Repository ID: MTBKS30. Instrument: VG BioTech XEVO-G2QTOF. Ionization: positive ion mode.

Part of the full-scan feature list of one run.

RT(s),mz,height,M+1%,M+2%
623,128.103,1.6e2,-,-
624,158.984,1.3e2,-,-
625,190.961,2.2e2,-,-
625,111.522,4.0e2,-,-
625,112.515,1.6e2,-,-
625,190.957,1.4e2,-,-
626,186.981,3.7e2,-,-
626,148.057,3.0e2,-,-
626,112.519,2.9e2,-,-
626,130.053,2.3e2,-,-
626,109.523,1.7e2,-,-
626,301.213,2.0e2,-,-
626,255.213,2.0e2,-,-
626,449.108,1.4e2,-,-
627,101.072,1.7e2,-,-
627,158.960,1.6e2,-,-
627,156.989,1.5e2,-,-
627,173.134,2.4e2,-,-
627,90.511,2.2e2,-,-
627,188.957,1.7e2,-,-
627,173.130,2.3e2,-,-
627,142.991,1.5e2,-,-
627,140.999,1.3e2,-,-
627,502.383,1.2e2,-,-
627,165.984,1.2e2,-,-
627,297.248,1.6e2,-,-
628,113.016,3.6e2,-,-
628,148.068,1.1e2,-,-
628,301.216,2.7e2,-,-
628,267.265,2.4e2,-,-
628,85.076,1.8e2,-,-
628,149.024,1.7e2,-,-
628,114.016,1.5e2,-,-
628,91.505,2.6e2,-,-
629,147.930,1.2e2,-,-
629,190.958,1.6e2,-,-
629,178.993,1.2e2,-,-
629,156.992,1.9e2,-,-
629,185.988,1.2e2,-,-
630,186.982,3.8e2,-,-
